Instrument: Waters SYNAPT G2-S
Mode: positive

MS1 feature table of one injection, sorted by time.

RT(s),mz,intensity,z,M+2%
177,438.1954,4.4e3,-,-
177,456.2063,1.2e3,-,-
177,685.1757,7.8e2,-,-
177,288.2032,5.6e2,-,-
180,532.1749,7.5e3,-,-
180,510.1929,5.2e3,-,-
180,145.0498,1.8e3,-,-
180,508.2535,1.5e3,-,-
180,194.1173,1.5e3,-,-
180,666.0608,1.3e3,-,-
180,512.0053,1.1e3,-,-
184,365.1040,8.3e3,-,-
184,569.1605,7.1e3,-,-
184,203.0522,5.8e3,-,-
184,146.0601,5.7e3,-,-
184,370.0515,3.6e3,-,-
184,407.1099,2.3e3,-,-
184,347.0919,2.2e3,-,-
184,671.1967,2.1e3,-,-
184,833.2483,2.1e3,-,-
184,509.1465,1.9e3,-,-
184,504.2510,1.4e3,-,-
184,572.2094,1.2e3,-,-
184,371.6033,9.1e2,-,-
184,775.2154,8.8e2,-,-
184,469.1350,7.9e2,-,-
189,389.1303,3.8e3,-,-
189,385.7154,2.0e3,2,-
189,294.0773,1.0e3,-,-
189,507.7524,6.6e2,-,-
192,175.0076,9.2e3,-,-
192,149.0599,8.1e3,-,-
192,173.1284,7.8e3,-,-
192,431.1391,7.5e3,-,-
192,632.0706,7.3e3,-,-
192,626.0563,5.8e3,1,-
192,524.0557,5.2e3,1,-
192,119.0722,5.0e3,-,-
192,131.0495,4.6e3,-,-
192,542.0659,4.6e3,-,-
192,666.1284,4.0e3,-,-
192,204.0333,3.3e3,-,-
192,688.1103,2.9e3,-,-
192,600.2466,2.1e3,-,-
192,250.0384,2.0e3,-,-
192,580.3159,1.8e3,-,-
192,226.0235,1.7e3,-,-
192,194.0669,1.3e3,-,-
192,792.1799,1.1e3,-,-
192,664.1121,1.0e3,-,-
192,216.0487,9.3e2,-,-
192,480.9454,7.8e2,-,-
197,217.1043,9.7e3,-,-
197,593.1905,6.0e3,1,-
197,190.0457,3.1e3,-,-
197,461.2091,2.1e3,-,-
201,297.1008,5.4e3,-,-
201,254.1598,4.5e3,-,-
201,232.0822,3.7e3,-,-
201,349.1384,3.3e3,-,-
201,283.1390,3.3e3,-,-
201,537.2745,1.4e3,-,-
201,385.2542,1.4e3,-,-
201,213.1229,1.1e3,-,-
201,514.7716,9.4e2,-,-
206,439.2256,4.8e3,1,-
206,484.7521,3.8e3,2,-
206,310.1745,3.5e3,-,-
206,297.0832,2.0e3,-,-
206,257.0758,1.9e3,-,-
206,379.7067,1.8e3,-,-
206,515.2561,1.8e3,-,-
206,229.1533,1.5e3,-,-
206,145.0615,1.2e3,-,-
206,474.2638,1.2e3,-,-
206,458.2286,1.1e3,-,-
206,175.1189,1.0e3,-,-
206,366.1110,9.3e2,-,-
210,612.2957,1.0e4,1,-
210,487.2661,8.5e3,-,-
210,249.1338,7.3e3,1,-
210,498.2573,6.6e3,-,-
210,634.2784,6.4e3,1,-
210,656.2599,6.1e3,1,-
210,265.1280,3.8e3,-,-
210,423.2366,3.3e3,-,-
210,506.7338,2.9e3,-,-
210,420.1554,2.6e3,-,-
210,308.0903,2.6e3,-,-
210,306.1881,2.4e3,-,-
210,434.2313,1.8e3,-,-
210,496.2443,1.5e3,-,-
210,173.0783,1.1e3,-,-
210,149.0226,1.0e3,-,-
210,517.2659,8.2e2,-,-
213,159.0917,7.9e3,-,-
213,143.0730,6.4e3,-,-
213,132.0809,6.2e3,-,-
213,142.0652,6.1e3,-,-
213,243.0437,5.4e3,-,-
213,130.0652,3.4e3,-,-
213,115.0543,3.0e3,-,-
213,160.0758,2.8e3,-,-
213,339.0541,2.8e3,-,-
213,620.1597,2.5e3,-,-
213,117.0577,2.3e3,-,-
213,127.0394,2.2e3,-,-
213,381.2081,1.9e3,-,-
213,450.2438,1.7e3,-,-
213,214.0180,1.6e3,-,-
213,147.1132,1.1e3,-,-
218,264.1223,8.3e3,-,-
218,166.0861,4.6e3,-,-
218,328.1391,4.2e3,-,-
218,351.6833,3.4e3,-,-
218,245.0580,2.6e3,-,-
218,602.3014,2.4e3,-,-
218,434.2251,1.7e3,-,-
218,469.2489,1.5e3,-,-
218,490.2249,1.4e3,-,-
218,122.0715,1.4e3,-,-
218,192.1021,1.0e3,-,-
222,186.1058,8.0e3,1,-
222,230.0951,4.2e3,-,-
222,578.3005,3.7e3,-,-
222,280.1219,3.5e3,-,-
222,380.1931,3.3e3,2,-
222,591.8099,2.4e3,-,-
222,427.7314,2.4e3,-,-
222,110.0715,2.0e3,-,-
222,272.1706,1.8e3,-,-
222,633.2953,1.7e3,-,-
222,155.0815,1.5e3,-,-
222,469.2406,1.1e3,-,-
222,420.1858,1.0e3,-,-
222,379.2059,9.0e2,-,-
227,373.2176,9.6e3,-,-
227,557.2508,4.1e3,2,-
227,282.1152,3.1e3,-,-
227,124.0870,2.9e3,-,-
227,468.2438,2.7e3,-,-
227,123.0794,1.3e3,-,-
227,151.9225,1.2e3,-,-
227,447.1672,1.1e3,-,-
227,504.2555,1.1e3,-,-
227,516.2700,9.7e2,-,-
227,451.7486,8.3e2,-,-
230,590.1157,5.2e3,-,-
230,472.1796,3.5e3,-,-
230,276.1790,3.2e3,-,-
230,268.9097,1.4e3,-,-
230,460.1748,1.2e3,-,-
230,102.0134,8.5e2,-,-
230,141.9587,7.1e2,-,-
235,180.0878,7.4e3,-,-
235,438.2431,2.3e3,-,-
235,318.1649,1.8e3,-,-
235,579.2796,1.5e3,-,-
235,575.2868,1.0e3,-,-
235,359.1998,9.6e2,-,-
235,426.1980,9.4e2,-,-
235,561.2933,7.1e2,-,-
239,350.0742,2.7e3,-,-
239,424.7376,2.0e3,-,-
239,510.2629,1.7e3,-,-
239,250.9002,8.2e2,-,-
239,268.0035,8.1e2,-,-
239,417.2137,8.1e2,-,-
239,149.9067,7.8e2,-,-
239,466.2330,6.9e2,-,-
242,398.1723,2.7e3,1,-
242,456.2563,2.1e3,-,-
242,498.2502,1.4e3,-,-
242,435.7282,1.4e3,-,-
242,306.6562,7.1e2,-,-
242,307.8615,7.1e2,-,-
242,279.8634,6.6e2,-,-
242,246.0231,6.3e2,-,-
247,202.1069,9.5e3,-,-
247,185.0984,8.5e3,-,-
247,186.1056,7.0e3,-,-
247,251.1373,5.1e3,-,-
247,230.0948,3.9e3,-,-
247,136.0764,3.2e3,-,-
247,407.1590,2.6e3,-,-
247,520.2616,1.4e3,-,-
247,383.2257,1.4e3,-,-
247,502.2643,1.1e3,-,-
247,493.2706,7.9e2,-,-
247,435.2136,7.6e2,-,-
251,578.9532,4.4e3,3,-
251,173.0804,3.6e3,-,-
251,434.7162,3.0e3,-,-
251,211.1437,2.5e3,-,-
251,434.4661,2.3e3,-,-
251,489.2324,1.3e3,-,-
251,430.2111,1.3e3,-,-
251,476.2654,1.3e3,-,-
251,429.9631,1.3e3,-,-
251,490.2512,1.3e3,-,-
